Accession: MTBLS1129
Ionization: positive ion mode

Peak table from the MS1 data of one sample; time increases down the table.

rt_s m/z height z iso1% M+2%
369 492.238 3.1e3 - - -
369 286.310 1.9e4 1 18 -
369 570.355 8.6e3 1 35 -
369 399.769 6.0e3 - - -
369 546.355 3.8e3 1 33 -
369 476.269 3.5e3 - - -
369 506.360 3.1e3 1 33 -
370 279.233 1.9e4 - - -
370 167.551 3.3e3 - - -
370 496.567 1.7e4 - - -
370 309.625 9.9e3 2 32 -
370 301.634 4.5e3 2 36 -
370 534.294 3.1e3 - - -
370 580.291 1.8e4 1 29 7
370 309.621 9.9e3 2 32 -
370 276.654 7.5e3 2 28 -
370 597.281 6.0e3 1 30 -
370 240.099 5.9e3 - - -
370 336.221 4.3e3 - - -
371 340.321 4.7e3 - - -
371 291.232 3.6e3 - - -
372 255.942 9.9e3 - - -
372 474.356 4.9e3 1 31 -
372 229.140 4.3e3 - - -
372 475.217 3.5e3 1 27 -
372 185.113 7.0e3 - - -
372 231.907 5.6e3 - - -
372 502.289 3.5e3 1 28 -
373 184.002 1.0e4 - - -
373 259.631 4.8e3 - - -
373 332.332 6.6e3 1 26 -
373 412.340 4.8e3 - - -
373 758.567 4.5e3 - - -
373 218.148 4.0e3 - - -
374 605.550 6.9e3 - - -
374 133.062 3.3e3 - - -
374 303.229 7.4e3 - - -
374 337.272 5.5e3 - - -
374 398.325 3.5e3 - - -
375 504.307 1.2e4 1 24 -
375 796.539 1.6e4 1 41 11
375 801.491 3.9e3 - - -
375 217.104 4.3e3 - - -
376 757.469 1.9e4 1 30 -
376 292.653 1.1e4 2 33 -
376 316.230 6.9e3 - - -
376 331.178 6.0e3 - - -
376 568.337 4.2e3 1 30 -
376 125.082 4.2e3 - - -
376 151.096 1.4e4 - - -
376 313.554 9.3e3 - - -
376 165.103 7.0e3 - - -
376 401.286 6.1e3 1 25 -
376 297.260 5.1e3 - - -
376 390.335 4.0e3 - - -
376 314.421 3.4e3 - - -
377 329.205 1.2e4 1 15 -
377 375.204 1.1e4 - - -
377 538.246 6.8e3 - - -
377 288.600 4.3e3 - - -
377 555.235 4.1e3 - - -
377 133.084 3.4e3 - - -
377 195.121 3.3e3 - - -
377 560.224 3.2e3 - - -
377 255.628 1.3e4 - - -
377 380.335 1.2e4 1 21 -
377 490.222 8.4e3 1 25 -
377 473.264 6.9e3 2 44 -
377 691.461 5.3e3 - - -
377 282.277 4.9e3 - - -
377 352.304 4.6e3 - - -
377 729.415 4.4e3 1 39 -
377 265.596 4.2e3 - - -
377 472.212 4.1e3 - - -
377 433.229 4.1e3 - - -
377 259.147 5.1e3 - - -
377 692.480 4.3e3 - - -
378 664.721 7.6e3 - - -
378 505.272 3.4e3 - - -
378 513.261 8.2e3 2 47 -
378 685.391 5.9e3 1 43 -
378 987.566 5.8e3 1 46 -
378 343.197 4.7e3 2 32 -
378 412.775 3.8e3 2 65 -
378 177.956 1.1e4 - - -
378 647.435 1.1e4 - - -
378 486.296 4.8e3 2 86 -
378 148.531 3.5e3 - - -
378 557.290 3.2e3 - - -
378 517.312 3.2e3 2 52 -
379 526.300 2.4e4 2 58 -
379 762.975 2.1e4 2 83 -
379 991.669 2.0e4 1 44 -
379 366.335 1.9e4 1 26 -
379 301.634 1.9e4 2 38 -
379 280.170 1.9e4 - - -
379 184.072 1.8e4 - - -
379 356.528 1.7e4 3 56 -
379 518.732 1.7e4 - - -
379 564.313 1.6e4 1 36 -
379 267.943 1.4e4 - - -
379 269.643 1.1e4 - - -
379 765.978 9.7e3 2 108 -
379 374.189 8.3e3 2 43 -
379 565.783 7.8e3 - - -
379 602.273 7.8e3 - - -
379 498.091 7.0e3 - - -
379 618.246 7.0e3 - - -
379 797.477 6.2e3 2 76 -
379 534.789 6.2e3 - - -
379 297.145 6.1e3 - - -
379 599.436 6.0e3 - - -
379 665.255 5.8e3 1 37 -
379 321.182 5.7e3 2 34 -
379 619.263 5.6e3 - - -
379 482.734 5.6e3 2 51 -
379 805.462 5.3e3 1 43 -
379 240.099 5.0e3 - - -
379 351.200 5.0e3 3 75 -
379 260.156 4.8e3 2 55 -
379 754.991 4.2e3 - - -
379 664.245 4.1e3 - - -
379 296.621 4.1e3 - - -
379 342.334 4.0e3 - - -
379 805.974 3.7e3 - - -
379 502.008 3.7e3 - - -
379 515.545 3.5e3 - - -
379 304.607 3.5e3 - - -
379 268.318 3.3e3 - - -
379 522.798 3.2e3 - - -
379 317.609 3.2e3 - - -
379 543.273 3.1e3 - - -
379 296.055 3.1e3 - - -
379 275.634 3.1e3 - - -
379 603.409 1.3e4 - - -
379 289.177 1.3e4 1 22 -
379 620.690 1.3e4 - - -
379 269.647 1.2e4 - - -
379 524.299 1.2e4 1 42 -
379 557.797 1.1e4 2 47 -
379 318.118 1.0e4 - - -
379 318.619 9.4e3 - - -
379 641.363 8.6e3 1 31 -
379 586.301 8.5e3 1 29 -
379 277.665 8.2e3 2 38 -
379 258.640 8.0e3 - - -
379 570.263 4.4e3 - - -
379 291.615 3.6e3 - - -
379 524.802 3.5e3 1 48 -
379 159.946 3.1e3 - - -
379 475.211 9.6e3 - - -
379 586.307 6.9e3 1 36 -
379 648.461 6.0e3 1 32 -
379 595.259 4.3e3 - - -
379 681.233 3.2e3 - - -
379 326.108 3.2e3 2 50 -
380 327.120 4.0e3 - - -
380 528.318 9.8e3 2 41 -
380 576.655 2.0e4 - - -
380 559.383 1.8e4 - - -
380 604.435 1.0e4 - - -
381 532.618 1.7e4 - - -
381 553.312 9.4e3 - - -
381 606.308 6.7e3 1 30 -
381 272.666 4.5e3 - - -
381 560.411 1.3e4 1 29 -
381 365.134 1.2e4 1 25 -
381 322.632 4.2e3 - - -
382 399.249 1.8e4 - - -
382 516.385 1.6e4 1 29 -
382 422.324 1.4e4 1 24 -
382 488.583 9.3e3 - - -
382 435.307 6.0e3 - - -
382 255.144 4.8e3 - - -
382 546.360 4.3e3 - - -
382 788.617 3.2e3 - - -
382 493.540 3.1e3 - - -
382 400.701 2.3e4 1 12 -
382 509.286 8.8e3 1 26 -
382 239.966 6.5e3 1 24 -
382 165.988 5.6e3 - - -
382 437.198 5.0e3 - - -
382 341.266 4.4e3 - - -
382 472.360 2.3e4 - - -
382 465.258 7.5e3 1 25 -
382 400.812 5.7e3 - - -
382 315.179 5.7e3 - - -
382 449.501 4.7e3 - - -
383 428.332 1.9e4 1 25 -
383 547.234 1.8e4 1 23 6
383 405.462 1.3e4 - - -
383 255.942 8.3e3 - - -
383 356.279 6.4e3 - - -
383 274.121 5.5e3 - - -
383 491.275 4.0e3 - - -
383 227.127 3.6e3 - - -
383 473.265 2.3e4 1 24 -
383 337.272 2.1e4 1 23 -
383 317.207 2.0e4 1 19 -
383 531.266 1.5e4 1 25 -
383 271.154 1.1e4 1 20 -
383 384.306 8.3e3 1 23 -
383 274.117 4.4e3 - - -
383 532.264 3.8e3 - - -
383 408.292 1.5e4 1 28 8
383 255.945 8.4e3 - - -
383 165.045 4.2e3 - - -
383 377.207 4.0e3 - - -
384 184.002 9.2e3 - - -
384 430.273 5.8e3 1 28 -
384 236.999 4.1e3 - - -
384 126.989 3.9e3 - - -
384 303.231 9.1e3 1 22 -
384 399.768 6.9e3 - - -
384 327.248 5.2e3 1 20 -
384 530.321 4.8e3 - - -
385 709.497 5.2e3 - - -
385 572.372 3.6e3 - - -
386 125.085 4.7e3 - - -
386 316.229 7.5e3 - - -
386 470.383 1.1e4 - - -
386 301.607 8.2e3 2 35 -
386 586.241 5.4e3 - - -
386 287.608 4.4e3 2 27 -
386 587.160 4.1e3 - - -
386 475.415 4.0e3 - - -
386 310.102 3.2e3 - - -
386 366.170 3.2e3 2 54 -
386 261.130 3.1e3 - - -
386 251.642 1.7e4 2 36 -
386 459.245 1.4e4 - - -
386 480.817 1.3e4 1 25 -
386 284.330 1.2e4 1 23 -
386 308.293 1.1e4 - - -
386 278.604 9.1e3 - - -
386 536.227 8.7e3 1 37 43
386 252.142 6.3e3 - - -
386 518.754 6.0e3 - - -
386 581.250 5.9e3 - - -
386 491.288 5.0e3 1 33 -
386 564.259 4.3e3 1 56 -
386 510.267 3.9e3 2 66 -
386 780.549 3.4e3 1 39 -
386 548.279 3.3e3 - - -
386 603.226 3.3e3 - - -
387 498.230 1.5e4 - - -
387 457.201 1.3e4 1 20 -
387 279.096 1.1e4 - - -
387 725.555 8.2e3 1 40 -
387 419.252 3.7e3 - - -
387 516.239 3.3e3 - - -
387 997.554 1.0e4 - - -
387 539.278 6.3e3 2 54 -
387 512.315 5.2e3 2 71 -
388 448.339 1.5e4 - - -
388 955.540 1.0e4 1 45 -
388 372.346 5.5e3 - - -
388 331.618 3.8e3 - - -
388 322.631 1.7e4 2 36 -
388 289.658 1.4e4 2 29 -
388 239.636 1.0e4 - - -
388 497.247 8.9e3 2 47 -
388 184.072 8.1e3 - - -
388 314.642 7.5e3 2 45 -
388 528.363 6.9e3 1 23 -
388 590.329 6.4e3 1 34 23
388 435.225 5.3e3 - - -
388 331.124 4.6e3 - - -
388 290.638 3.5e3 2 39 -
388 629.314 1.9e4 1 26 -
388 623.297 1.3e4 1 27 -
388 426.837 9.6e3 1 46 -
388 524.007 9.3e3 - - -
388 491.308 8.7e3 2 68 -
388 273.663 5.2e3 - - -
388 389.263 5.1e3 - - -
388 282.652 5.1e3 - - -
388 510.286 5.0e3 2 62 -
388 105.109 4.8e3 - - -
388 644.260 4.7e3 - - -
388 552.320 4.1e3 2 57 -
388 612.320 3.8e3 - - -
388 508.285 3.8e3 - - -
388 367.285 3.6e3 - - -
388 521.832 3.5e3 - - -
388 717.946 3.4e3 2 70 -
388 533.837 3.2e3 - - -
389 476.372 2.3e4 1 27 -
389 438.782 2.0e4 - - -
389 456.218 1.8e4 - - -
389 474.230 1.2e4 - - -
389 417.235 1.0e4 1 19 -
389 420.285 1.0e4 - - -
389 997.588 8.7e3 - - -
389 439.793 8.4e3 - - -
389 479.299 8.4e3 - - -
389 913.529 7.8e3 1 41 -
389 364.261 6.0e3 - - -
389 451.212 5.3e3 1 21 -
389 645.277 3.5e3 1 45 -
389 539.239 7.6e3 1 30 -
389 247.630 7.0e3 - - -
389 230.638 5.7e3 - - -
389 482.586 5.7e3 - - -
389 566.313 5.5e3 - - -
389 476.748 4.1e3 - - -
389 507.283 3.9e3 - - -
389 302.632 3.3e3 - - -
389 261.669 3.1e3 - - -
390 525.301 8.2e3 - - -
390 530.323 2.2e4 1 24 -
390 562.243 5.3e3 - - -
390 564.293 4.7e3 - - -
391 284.296 2.4e4 - - -
391 188.919 1.2e4 - - -
391 321.208 1.1e4 - - -
391 101.949 9.4e3 - - -
391 231.907 7.3e3 - - -
391 280.095 6.5e3 - - -
391 548.373 8.1e3 1 28 -
391 594.353 9.6e3 1 35 -
391 305.662 8.9e3 2 36 -
391 468.308 4.2e3 - - -
391 231.910 3.3e3 - - -
392 518.257 2.3e4 1 21 -
392 480.530 1.6e4 - - -
392 300.992 9.0e3 1 19 -
392 503.293 7.4e3 - - -
392 457.202 4.0e3 - - -
392 363.319 8.0e3 - - -
392 510.354 1.4e4 1 25 -
393 406.272 1.3e4 - - -
393 489.282 1.1e4 1 34 -
393 399.175 1.0e4 - - -
393 371.099 7.2e3 1 33 22
393 399.179 9.4e3 - - -
393 355.070 5.8e3 - - -
393 508.301 3.5e3 1 47 -
394 301.141 5.9e3 - - -
394 81.520 2.2e4 - - -
394 708.482 9.0e3 - - -
394 239.966 5.9e3 - - -
394 130.966 6.4e3 - - -
394 574.316 4.3e3 1 36 -
395 255.945 7.4e3 - - -
395 342.336 1.4e4 - - -
396 326.379 4.3e3 1 31 -
396 236.999 3.3e3 - - -
396 489.360 7.0e3 - - -
396 428.334 3.6e3 - - -
396 413.265 3.4e3 - - -
397 528.307 5.7e3 1 22 -
397 824.535 3.7e3 1 43 -
397 788.608 3.4e3 - - -
397 501.227 5.3e3 - - -
397 482.232 6.2e3 - - -
397 443.248 5.3e3 - - -
397 270.605 5.2e3 - - -
397 229.139 4.5e3 - - -
397 565.254 4.4e3 1 29 -
397 810.596 3.9e3 - - -
397 441.205 3.5e3 - - -
398 440.408 1.1e4 1 28 -
398 243.644 6.3e3 2 39 -
398 443.242 5.1e3 - - -
398 483.285 3.5e3 2 63 -
398 592.325 3.5e3 1 41 -
398 310.309 3.1e3 - - -
398 273.667 2.0e4 2 31 -
398 530.359 1.5e4 1 23 -
398 292.300 6.5e3 1 26 -
398 570.352 2.3e4 1 26 6
398 780.512 6.3e3 1 46 -
399 632.321 4.9e3 1 33 -
399 285.674 3.3e3 - - -
399 490.290 5.4e3 - - -
399 184.002 8.0e3 - - -
399 272.936 4.8e3 - - -
399 151.034 4.0e3 - - -
400 371.270 2.1e4 - - -
400 736.481 8.3e3 1 34 -
400 309.277 5.4e3 - - -
400 490.285 5.2e3 - - -
400 255.945 7.5e3 - - -
400 478.327 3.8e3 - - -
400 810.586 3.6e3 - - -
400 343.284 4.4e3 - - -
400 236.999 3.7e3 - - -
400 165.045 3.5e3 - - -
401 274.656 1.6e4 2 28 -
401 766.530 3.7e3 1 46 -
401 594.306 3.5e3 1 30 -
402 261.127 3.6e3 - - -
402 692.456 7.6e3 1 36 -
402 722.504 5.7e3 1 39 -
402 440.375 3.8e3 1 34 -
402 330.249 3.8e3 - - -
402 151.096 1.4e4 - - -
402 327.576 8.5e3 - - -
402 394.353 8.3e3 1 25 -
